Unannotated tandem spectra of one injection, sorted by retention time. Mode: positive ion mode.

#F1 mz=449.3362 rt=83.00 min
141.0119,0.666 142.0428,0.305 288.9722,0.254 290.2885,0.805 291.2366,0.369 309.3210,0.262 315.3712,0.166 369.3800,0.129 389.0810,0.325 391.2891,0.363 403.3046,0.132 431.4949,1.000 432.4156,0.243 433.2387,0.153

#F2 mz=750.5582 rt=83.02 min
184.0904,0.578 361.2975,0.292 364.3203,0.435 390.3854,0.836 528.6980,0.447 556.5114,0.485 626.7130,0.660 676.5918,0.349 690.6530,0.437 691.5992,0.304 692.2591,0.296 714.8486,0.388 732.6541,1.000 733.8557,0.300

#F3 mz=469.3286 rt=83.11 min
237.1569,0.037 271.2882,0.032 329.2252,0.423 393.3539,0.041 395.3359,0.043 409.3304,0.254 410.4388,0.082 411.3219,0.049 427.4383,0.042 434.4318,0.035 451.4177,0.393 452.4074,0.435 459.8479,0.030 469.3354,1.000

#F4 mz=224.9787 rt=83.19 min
111.0913,0.037 139.1726,0.043 143.0329,0.061 153.0879,0.048 165.1818,0.333 167.1747,0.064 168.1745,0.057 179.1092,0.535 180.1107,0.031 183.0298,0.131 184.0224,0.221 193.0887,0.051 207.1982,1.000 208.2410,0.169

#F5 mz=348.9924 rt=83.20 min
100.9439,0.844 104.0593,0.671 112.9795,0.727 112.9918,0.714 160.1869,0.706 199.7992,0.651 239.9304,0.677 274.0288,0.709 288.9827,1.000 342.2852,0.667

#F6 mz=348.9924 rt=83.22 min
149.1259,0.175 195.1386,0.233 251.2306,0.078 262.1032,0.075 264.2907,0.070 289.2229,0.249 291.2472,0.177 293.3564,0.169 307.1629,0.346 314.1876,0.095 321.3470,0.070 326.0771,0.115 331.1808,1.000 332.2285,0.271

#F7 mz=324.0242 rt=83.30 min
99.0241,0.209 245.9878,0.211 263.2523,0.299 264.0631,0.659 264.9958,0.736 266.1334,0.350 270.2594,0.202 278.2329,0.216 279.2014,0.280 282.3291,0.191 289.2652,0.449 305.3334,0.909 306.2766,0.969 307.2543,1.000

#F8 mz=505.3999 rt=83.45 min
374.4038,0.070 413.4684,0.141 418.2497,0.078 427.3419,0.081 434.2803,0.073 445.4162,0.491 447.2713,0.135 461.1026,0.092 463.1990,0.082 469.4051,0.119 477.5764,0.088 487.5916,1.000 488.4595,0.146 497.0664,0.498

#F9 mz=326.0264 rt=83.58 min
183.0876,0.131 226.2434,0.108 241.0641,0.122 251.2297,0.103 265.9796,1.000 267.0075,0.390 279.2479,0.104 280.1825,0.108 281.1285,0.110 284.1117,0.145 289.0244,0.141 307.3398,0.530 308.3308,0.664 309.2232,0.192

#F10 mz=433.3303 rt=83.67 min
85.0734,0.366 99.0340,0.258 127.0765,0.708 141.0816,0.917 148.9794,0.391 275.0999,1.000 289.1358,0.815 293.1607,0.474 307.3429,0.282 320.9783,0.434 322.9738,0.268 375.2914,0.260 376.1790,0.133 416.3760,0.338

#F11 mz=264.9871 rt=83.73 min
207.0029,0.042 221.9928,0.089 222.9769,1.000 223.9781,0.740 224.9789,0.297 264.9869,0.686

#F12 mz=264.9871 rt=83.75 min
111.1328,0.185 132.1724,0.946 134.1385,0.173 151.1645,0.078 175.1855,0.104 177.1034,0.172 180.9671,0.061 205.1966,0.136 206.2385,0.098 207.1573,0.306 223.1521,0.138 229.2580,0.106 247.0952,1.000 247.8843,0.080

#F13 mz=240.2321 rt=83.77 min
86.0576,0.082 100.0393,0.138 180.1514,0.158 181.0042,1.000 181.9701,0.649 184.1674,0.067 196.1089,0.085 198.1794,0.112 199.0238,0.051 200.0383,0.125 212.1264,0.094 222.1725,0.261 223.0729,0.425 225.2610,0.067

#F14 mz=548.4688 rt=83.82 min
305.1292,0.271 306.1883,0.255 418.3196,0.113 419.4179,0.229 431.0760,0.093 436.4868,0.134 475.4803,0.822 488.4314,0.139 489.2095,0.145 490.4782,0.171 504.4421,0.086 530.3431,0.384 531.4628,1.000 540.1653,0.135

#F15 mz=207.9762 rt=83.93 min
123.0919,0.014 148.1109,0.019 166.0864,0.049 190.1213,0.029 190.1587,0.028 205.0067,0.014 207.9760,1.000

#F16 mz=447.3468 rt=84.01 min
85.0294,0.213 99.0716,0.199 141.0531,0.845 148.9581,0.081 289.1369,1.000 307.2231,0.409 429.4606,0.038 431.0938,0.041

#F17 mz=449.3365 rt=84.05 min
85.0055,0.275 99.0499,0.252 142.1190,0.444 235.1338,0.171 289.1066,0.604 290.1837,0.858 291.2298,0.672 307.2875,0.161 308.3557,0.153 309.2666,0.564 389.2355,0.537 391.3143,0.387 403.4529,0.169 431.4170,1.000

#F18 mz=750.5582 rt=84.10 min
183.9909,0.698 185.0409,0.240 364.3865,0.316 387.3278,0.155 482.3529,0.304 507.5125,0.140 626.7587,0.477 663.5009,0.175 665.3864,0.288 691.1702,0.192 707.5065,0.253 714.5911,0.164 732.7619,0.959 733.6880,1.000

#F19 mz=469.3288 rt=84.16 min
185.0532,0.073 213.0797,0.051 297.3016,0.092 329.2742,0.659 330.0975,0.069 401.1966,0.049 409.3368,0.279 410.3965,0.185 411.2841,0.109 423.4727,0.080 450.5151,0.132 451.5368,0.528 452.5070,1.000 459.8584,0.053

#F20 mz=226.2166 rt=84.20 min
86.1081,0.227 140.1043,0.051 144.0698,0.076 166.1361,1.000 180.1863,0.056 181.0871,0.099 182.1960,0.069 184.1721,0.138 185.0211,0.298 189.1156,0.062 190.1868,0.081 197.1855,0.079 208.2384,0.917 209.2313,0.160

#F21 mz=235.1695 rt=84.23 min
118.0613,1.000 179.1902,0.032 191.2179,0.048 193.0786,0.139 207.1284,0.057 217.1410,0.110

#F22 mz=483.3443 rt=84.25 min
219.0615,0.106 226.9888,0.085 319.2337,0.116 343.3127,0.180 398.2042,0.090 401.2821,0.088 409.3747,0.093 423.4021,0.247 438.2733,0.083 453.4813,0.193 455.4184,0.089 465.4158,1.000 466.4192,0.643 475.0182,0.369

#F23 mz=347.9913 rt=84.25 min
97.0726,0.819 98.0446,0.712 105.8569,0.819 109.1005,1.000 145.9198,0.814 285.9074,0.867

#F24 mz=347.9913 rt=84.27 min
125.0830,0.169 149.1024,0.151 151.1543,0.157 195.1759,0.330 218.2794,0.176 267.2527,0.172 273.3019,0.158 289.2013,0.829 303.3215,0.260 304.1277,0.167 307.1247,0.386 331.3095,1.000 332.3683,0.266 340.6975,0.242

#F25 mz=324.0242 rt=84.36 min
139.9311,0.094 232.0974,0.137 240.2021,0.107 261.2552,0.195 264.1605,0.451 265.1089,0.210 266.3097,0.102 267.2095,0.106 280.2578,0.146 282.1664,0.281 295.7848,0.098 305.3343,0.563 306.3646,1.000 307.3127,0.819

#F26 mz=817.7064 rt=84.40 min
183.9987,1.000 185.0245,0.236 185.9795,0.112 415.8476,0.039 467.5418,0.032 732.8832,0.036 745.3409,0.039 758.0508,0.039 758.7675,0.147 773.7537,0.043 774.5958,0.064 782.9896,0.039 799.7723,0.385 800.8004,0.054

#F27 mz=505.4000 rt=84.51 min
146.9751,0.062 179.0456,0.082 255.1196,0.104 267.2905,0.064 376.4508,0.064 393.3388,0.120 420.1305,0.070 431.5113,0.097 445.3766,0.258 447.2596,0.307 478.6921,0.066 487.4220,1.000 488.4518,0.132 496.8459,0.217

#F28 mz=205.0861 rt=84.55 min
106.0233,0.175 115.1476,0.203 117.8465,0.215 126.8408,0.181 130.9485,0.190 135.1177,0.280 162.9963,1.000 163.8818,0.236 188.1223,0.199 205.0862,0.993

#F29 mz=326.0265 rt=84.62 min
127.1438,0.123 180.2114,0.101 209.1006,0.087 220.1986,0.096 223.2721,0.084 226.2752,0.079 265.2014,0.164 266.1078,0.687 267.0695,0.403 268.1540,0.254 280.2809,0.116 284.2929,0.232 308.3463,1.000 309.3537,0.313

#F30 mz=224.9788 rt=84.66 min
97.1077,0.071 105.0076,0.061 111.0900,0.046 123.0407,0.080 151.1318,0.055 165.0363,0.050 169.0200,0.078 179.1145,0.935 182.0132,0.085 184.0587,0.130 189.1727,0.127 207.1709,1.000 208.1089,0.192

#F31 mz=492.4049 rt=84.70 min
270.3264,0.362 325.2320,0.144 334.3523,0.147 404.9800,0.227 407.3557,0.135 432.2139,0.165 433.4003,0.258 434.2246,0.278 447.5066,0.478 455.4255,0.137 457.5341,0.162 474.2709,1.000 475.2452,0.980 483.7876,0.164

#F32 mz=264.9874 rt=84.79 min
207.0030,0.041 221.9925,0.079 222.9768,1.000 223.9781,0.676 224.9788,0.302 264.9867,0.696

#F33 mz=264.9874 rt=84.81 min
121.0861,0.085 132.1090,0.427 133.1252,0.710 134.1700,0.088 149.1295,0.092 163.1975,0.110 165.0395,0.116 181.0976,0.109 205.1881,0.097 207.1806,0.094 223.0284,0.115 229.2123,0.271 246.1974,0.111 247.2615,1.000

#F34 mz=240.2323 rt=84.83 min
138.1125,0.036 151.1167,0.062 152.1362,0.075 164.1374,0.032 167.8816,0.034 169.1351,0.167 179.0537,0.129 180.1348,0.390 181.1205,0.714 181.9851,1.000 205.2207,0.032 206.2079,0.048 222.2260,0.317 223.2441,0.169

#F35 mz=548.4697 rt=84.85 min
305.2209,0.136 306.1371,0.169 417.4870,0.095 419.4133,0.089 463.2004,0.095 475.3734,1.000 488.5306,0.079 489.4285,0.130 490.4664,0.255 491.5901,0.079 502.6698,0.073 530.6302,0.404 531.5730,0.569 539.8043,0.107

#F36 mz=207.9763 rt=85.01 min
98.8865,0.014 162.1289,0.015 166.0863,0.046 166.9409,0.016 190.1585,0.021 205.9575,0.016 207.9760,1.000

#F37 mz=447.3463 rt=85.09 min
85.0669,0.241 99.0515,0.199 141.0587,0.819 148.9736,0.094 287.7746,0.034 289.0863,1.000 307.2125,0.401 429.4273,0.039

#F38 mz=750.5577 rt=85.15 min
184.1584,0.194 364.3814,0.360 387.4748,0.186 390.3724,0.133 493.5318,0.262 626.6962,0.589 643.5909,0.174 665.4610,0.209 690.5975,0.395 693.0402,0.130 697.4689,0.166 715.7454,0.121 732.7523,1.000 733.7349,0.199

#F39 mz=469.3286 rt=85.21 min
171.0700,0.128 247.2489,0.086 285.2247,0.072 329.2835,0.913 330.2927,0.140 384.2675,0.137 395.3698,0.112 409.3059,0.389 410.4305,0.219 411.3630,0.230 450.7464,0.213 451.4555,0.952 452.5358,1.000 460.8462,0.101

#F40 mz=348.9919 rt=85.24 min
123.0807,0.534 229.1706,0.637 288.9830,1.000 296.6772,0.656

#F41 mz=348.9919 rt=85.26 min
123.0520,0.169 149.0841,0.184 179.0597,0.193 195.1097,0.417 205.1664,0.190 209.2664,0.120 221.2045,0.326 264.1169,0.281 289.3445,0.772 306.3787,0.198 307.1788,0.277 331.3755,1.000 332.1476,0.275 340.2693,0.223

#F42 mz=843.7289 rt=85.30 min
183.9659,1.000 185.1257,0.048 571.8152,0.036 573.6653,0.056 697.7653,0.032 727.1639,0.050 755.8296,0.048 758.8952,0.040 781.8089,0.034 783.6794,0.077 798.2053,0.033 801.7082,0.068 807.7935,0.090 825.7941,0.687

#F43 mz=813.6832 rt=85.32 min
183.9617,1.000 575.5676,0.036 585.6656,0.040 628.8833,0.034 753.7369,0.082 754.6177,0.088 755.6702,0.139 766.6467,0.033 794.8152,0.033 795.9367,0.318 796.7926,0.039

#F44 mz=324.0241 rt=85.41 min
178.9669,0.134 194.1462,0.132 209.1245,0.123 222.1306,0.201 264.0401,1.000 265.0401,0.358 266.0821,0.255 280.0840,0.222 288.1660,0.121 296.3670,0.199 305.3239,0.940 306.3366,0.763 307.2004,0.189 307.9043,0.151

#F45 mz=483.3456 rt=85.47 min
179.0813,0.104 329.2843,0.152 343.2358,0.116 383.3394,0.147 395.3074,0.107 399.1953,0.112 423.3097,0.186 424.3394,0.119 425.3760,0.248 437.3990,0.143 447.5273,0.102 465.4099,0.930 466.4442,1.000 475.5238,0.121

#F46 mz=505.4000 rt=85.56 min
283.0794,0.119 342.2454,0.098 351.2067,0.108 431.4355,0.212 443.2745,0.141 444.5226,0.202 445.4071,0.429 447.4093,0.259 459.5013,0.189 469.5196,0.355 486.5687,0.126 487.3915,1.000 488.4205,0.379 497.1234,0.206

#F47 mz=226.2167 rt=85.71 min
83.0560,0.070 93.9985,0.116 150.1699,0.098 152.1376,0.263 166.1530,1.000 167.1699,0.326 168.0943,0.183 180.1631,0.099 181.0949,0.102 184.1220,0.120 185.1445,0.170 208.1672,0.847 209.2457,0.254 210.2654,0.069

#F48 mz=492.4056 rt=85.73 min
270.2948,0.428 295.1837,0.081 335.1969,0.086 408.4557,0.104 429.1292,0.196 433.4858,0.111 434.3260,0.366 447.3762,0.473 457.4830,0.099 473.8864,0.193 474.5630,0.661 475.4426,1.000 483.6613,0.439 484.4571,0.088

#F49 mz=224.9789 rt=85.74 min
105.0333,0.016 138.0004,0.055 151.1232,0.008 162.0009,0.018 164.9225,0.019 166.9573,0.129 166.9785,0.008 179.0268,0.033 182.1538,0.009 183.0058,0.010 183.1125,0.036 196.9663,0.026 207.1492,0.010 224.9789,1.000

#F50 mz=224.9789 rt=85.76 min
109.0173,0.099 136.0352,0.061 161.1696,0.058 165.1063,0.156 167.0681,0.209 179.0828,1.000 180.0123,0.097 181.0861,0.074 182.1851,0.063 183.1417,0.169 184.0388,0.076 197.1243,0.185 207.1654,0.679 207.9067,0.144

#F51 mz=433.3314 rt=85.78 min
85.0698,0.494 127.0367,0.906 141.1559,0.612 148.9647,0.305 275.2190,1.000 289.2800,0.885 293.2216,0.509 307.3204,0.199 321.0230,0.656 323.0315,0.322 373.1627,0.108 375.2458,0.258 391.2299,0.145 416.3770,0.736

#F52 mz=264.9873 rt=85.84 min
207.0030,0.031 221.9926,0.083 222.9769,1.000 223.9781,0.703 224.9789,0.258 264.9868,0.669

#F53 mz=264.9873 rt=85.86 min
123.1130,0.081 127.0285,0.112 132.1259,0.635 133.1297,0.460 134.0510,0.062 166.0961,0.066 169.0347,0.066 177.1151,0.146 181.0206,0.121 189.1254,0.084 205.1066,0.124 219.2110,0.121 237.1998,0.173 247.2910,1.000

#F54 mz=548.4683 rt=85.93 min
251.2663,0.110 305.1363,0.118 306.1177,0.125 418.0248,0.120 471.3568,0.130 474.0952,0.097 475.3860,1.000 488.5252,0.140 489.5560,0.155 490.3925,0.092 513.1834,0.094 530.6328,0.253 531.4966,0.628 539.8732,0.215

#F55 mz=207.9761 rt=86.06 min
166.0875,0.039 207.9762,1.000

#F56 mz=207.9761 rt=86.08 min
105.9856,0.834 148.0558,0.198 150.1613,0.663 152.1846,0.243 162.0058,0.122 166.0786,0.409 166.9725,0.245 179.1625,1.000 189.0449,0.551

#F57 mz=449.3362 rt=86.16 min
85.0391,0.318 86.0589,0.107 99.0979,0.121 140.9423,0.464 289.2601,0.134 290.1344,0.486 291.1591,0.640 308.1474,0.186 309.2646,0.213 389.3243,0.218 391.2585,0.190 431.4743,1.000 432.3590,0.171 433.1889,0.170

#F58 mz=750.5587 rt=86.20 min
184.1321,0.427 283.3393,0.218 364.3617,0.382 390.3739,0.469 626.7527,1.000 652.8141,0.195 665.3405,0.268 666.4327,0.126 691.5635,0.153 692.6035,0.172 693.5408,0.131 707.7076,0.527 732.7461,0.292 733.7822,0.119

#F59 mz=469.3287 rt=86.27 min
157.0330,0.102 287.2694,0.103 329.1821,0.600 330.2450,0.192 382.3714,0.111 395.2739,0.097 409.3562,0.560 410.4801,0.217 411.3500,0.133 424.9423,0.101 439.2615,0.120 451.4554,0.997 452.4938,1.000 460.7448,0.226

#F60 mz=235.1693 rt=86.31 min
118.0299,1.000 189.2273,0.037 193.0196,0.126 217.2091,0.223 218.2284,0.036

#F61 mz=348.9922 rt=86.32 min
90.0772,0.841 106.8488,0.650 109.1012,1.000 141.9263,0.632 186.1992,0.757 203.1757,0.823 259.7304,0.744 287.3221,0.660 345.6688,0.738

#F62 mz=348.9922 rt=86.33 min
89.0000,0.163 179.1915,0.261 187.1183,0.178 195.2041,0.204 215.0937,0.181 243.2663,0.192 287.1801,0.250 289.1166,0.308 291.0939,0.195 305.3545,0.216 313.2386,0.189 325.9678,0.205 331.2519,1.000 332.3143,0.228

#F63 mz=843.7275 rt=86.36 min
183.9827,1.000 185.0991,0.058 524.7304,0.032 571.7305,0.053 692.4695,0.031 782.0386,0.037 784.4122,0.069 785.8204,0.105 812.0280,0.032 825.9711,0.393 826.8674,0.032

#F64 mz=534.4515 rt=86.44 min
219.2171,0.076 352.2463,0.078 415.3867,0.134 439.4191,0.075 449.5150,0.116 457.3828,0.159 474.4161,0.325 475.4804,0.154 498.4515,0.092 499.5400,0.113 511.1473,0.144 516.5107,1.000 517.5791,0.496 519.3793,0.072

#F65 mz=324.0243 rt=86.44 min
222.9768,0.203 264.0031,0.438 264.9872,1.000

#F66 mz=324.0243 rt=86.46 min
138.1756,0.267 179.1406,0.227 204.1081,0.149 264.1801,0.415 265.0359,0.319 266.1497,0.105 277.2834,0.157 278.2966,0.135 282.0912,0.377 289.3156,0.203 305.2371,0.615 306.3413,1.000 307.2491,0.609 315.2606,0.240

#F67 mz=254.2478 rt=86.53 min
99.1073,0.136 150.1192,0.251 154.1886,0.133 159.1070,0.286 164.1747,0.441 194.1658,0.717 195.9529,0.239 196.7946,0.198 198.2141,0.388 208.1848,0.601 212.2256,0.193 222.1321,0.143 226.2468,0.287 236.2954,1.000

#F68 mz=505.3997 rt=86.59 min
163.1073,0.046 227.2340,0.046 281.1953,0.063 401.1900,0.044 420.2817,0.079 439.4804,0.072 445.3294,0.077 446.3504,0.064 447.3405,0.160 487.5258,1.000 488.4615,0.241 490.0927,0.076 496.8530,0.068 497.5079,0.056

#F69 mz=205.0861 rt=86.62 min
108.9031,0.189 120.8528,0.170 138.1626,0.164 149.1318,0.178 151.9533,0.199 162.9446,0.302 162.9970,1.000 163.1528,0.176 165.9411,0.163 205.0872,0.904

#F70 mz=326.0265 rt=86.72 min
190.0356,0.082 222.1513,0.068 244.0371,0.082 256.2778,0.059 266.0284,0.805 267.1436,0.477 268.0831,0.148 269.3085,0.065 270.2888,0.082 279.3491,0.105 291.3497,0.103 307.3233,0.228 308.1913,1.000 309.1646,0.243

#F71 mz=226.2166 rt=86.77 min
86.0690,0.263 100.0940,0.116 123.1171,0.131 126.8688,0.086 142.0888,0.074 152.0585,0.097 166.1711,1.000 167.1863,0.461 180.1328,0.082 186.0072,0.074 190.1511,0.126 198.1987,0.075 208.2124,0.843 209.1432,0.225

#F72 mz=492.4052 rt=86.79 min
270.1945,0.210 304.3267,0.141 325.3073,0.145 405.4309,0.158 406.7078,0.169 408.2755,0.190 432.4345,0.387 434.4387,0.277 446.4135,0.257 447.4692,0.828 456.4012,0.206 474.3780,1.000 475.4435,0.667 483.7382,0.169

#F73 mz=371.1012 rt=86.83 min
129.0607,0.108 146.9981,0.062 241.1623,0.077 259.1379,0.198 268.2656,0.117 353.3156,0.102 354.3149,0.082 355.1075,1.000

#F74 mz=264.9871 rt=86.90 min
221.9928,0.079 222.9768,1.000 223.9780,0.725 224.9789,0.301 264.9867,0.745

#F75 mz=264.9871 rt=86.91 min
111.0956,0.069 132.0873,1.000 133.1436,0.655 149.0822,0.161 177.1552,0.112 190.2014,0.074 191.1930,0.119 205.0397,0.255 207.0924,0.073 209.1372,0.120 221.9469,0.125 223.0528,0.153 247.1866,0.769 248.1841,0.093

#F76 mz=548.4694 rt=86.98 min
206.0512,0.108 306.2619,0.125 461.5570,0.087 463.3323,0.181 470.4180,0.064 474.6733,0.128 475.5713,1.000 481.4468,0.123 488.7094,0.110 489.4627,0.175 508.0995,0.093 530.5451,0.384 531.5818,0.410 540.0388,0.106

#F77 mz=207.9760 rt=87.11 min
158.1538,0.017 165.2097,0.016 166.0868,0.029 190.1579,0.024 207.9762,1.000

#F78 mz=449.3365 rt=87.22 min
83.9653,0.102 141.1523,0.515 142.1605,0.283 289.1432,0.182 290.2081,0.676 291.2390,0.457 308.3152,0.139 309.2153,0.271 389.2474,0.279 390.0977,0.134 391.3925,0.173 431.5144,1.000 432.4640,0.248 433.2688,0.182

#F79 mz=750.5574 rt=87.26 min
184.0193,0.559 361.3400,0.151 390.3696,0.782 425.4355,0.195 479.5206,0.318 607.2616,0.155 626.7253,1.000 627.8428,0.200 665.5224,0.447 666.2162,0.236 690.5333,0.439 704.0099,0.192 732.6544,0.360 733.8204,0.227

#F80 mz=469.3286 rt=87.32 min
329.2534,1.000 409.2735,0.346 410.2509,0.182 411.3380,0.124 423.3564,0.082 427.2793,0.069 430.2305,0.074 431.1507,0.093 433.3835,0.098 441.2236,0.057 450.4243,0.075 451.4953,0.558 452.4833,0.705 460.8864,0.127

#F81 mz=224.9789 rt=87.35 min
105.0335,0.009 108.9040,0.007 138.0002,0.047 162.0002,0.015 164.9224,0.012 166.9572,0.153 166.9791,0.006 179.0267,0.071 183.1125,0.037 184.9680,0.007 196.9663,0.013 197.0375,0.008 207.1867,0.008 224.9787,1.000

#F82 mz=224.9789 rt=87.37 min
123.0826,0.093 141.0019,0.108 149.1858,0.068 151.1548,0.088 165.1122,0.257 168.9397,0.086 179.1355,0.863 181.1725,0.084 182.1114,0.134 183.1518,0.075 184.0283,0.293 189.2115,0.068 197.1530,0.463 207.1445,1.000

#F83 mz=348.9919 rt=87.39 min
95.0852,0.710 108.9642,0.717 112.0753,1.000 121.0985,0.593 133.8618,0.711 143.0441,0.735 184.9816,0.644 210.1893,0.678

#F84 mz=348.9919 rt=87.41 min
147.1313,0.219 149.1490,0.289 169.1538,0.370 195.1501,0.292 214.0535,0.436 223.1244,0.220 243.3072,0.323 247.1934,0.205 289.2411,0.554 292.2852,0.211 306.1625,0.267 307.1999,0.511 331.3646,1.000 332.2303,0.639

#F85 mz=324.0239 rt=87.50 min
222.9768,0.205 264.0030,0.442 264.9872,1.000

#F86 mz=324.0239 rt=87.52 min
180.0925,0.216 210.1427,0.175 213.2071,0.133 214.1348,0.161 223.2383,0.172 264.1089,0.369 265.0985,0.339 266.2155,0.269 282.1657,0.216 295.2263,0.141 296.3354,0.170 305.2876,0.697 306.3433,1.000 307.3133,0.212

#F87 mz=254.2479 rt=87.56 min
86.0949,0.226 124.1537,0.336 139.1291,0.152 152.1335,0.179 169.8498,0.197 194.2463,0.250 195.1858,1.000 196.1550,0.206 197.1049,0.195 216.1704,0.351 218.1682,0.167 219.0950,0.278 237.2361,0.748 238.0334,0.196

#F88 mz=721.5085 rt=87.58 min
184.1089,0.661 223.1982,0.144 411.3569,0.174 513.3223,0.149 595.4125,0.772 627.6037,0.145 633.6328,0.170 647.7027,0.182 659.7420,0.278 661.7136,0.449 662.6799,0.176 675.7271,0.151 702.8492,0.253 703.7812,1.000

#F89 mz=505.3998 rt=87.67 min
375.3777,0.090 393.7461,0.084 420.1675,0.053 431.3561,0.071 445.1718,0.280 446.8611,0.139 447.5361,0.228 461.3949,0.095 463.3441,0.072 464.2251,0.061 469.2875,0.108 487.3733,1.000 488.4238,0.118 497.3770,0.227

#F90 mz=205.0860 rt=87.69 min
108.9044,0.406 162.1257,0.340 162.9969,1.000 187.1125,0.254

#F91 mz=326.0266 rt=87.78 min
139.1433,0.221 181.0349,0.342 219.1169,0.240 238.1895,0.218 263.1345,0.309 265.9858,0.781 267.1292,0.689 268.2071,0.586 279.3175,0.147 283.1424,0.155 284.2657,0.185 295.1733,0.133 308.3525,0.882 309.3214,1.000

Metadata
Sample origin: Homo sapiens
MS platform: LTQ Orbitrap Velos
Preparation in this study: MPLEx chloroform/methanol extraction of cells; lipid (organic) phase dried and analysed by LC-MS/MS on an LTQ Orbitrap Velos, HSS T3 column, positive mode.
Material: primary lung fibroblasts
Treatment: mock infection (no virus)
Method: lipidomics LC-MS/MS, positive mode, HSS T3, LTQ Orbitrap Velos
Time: 12 h
Title: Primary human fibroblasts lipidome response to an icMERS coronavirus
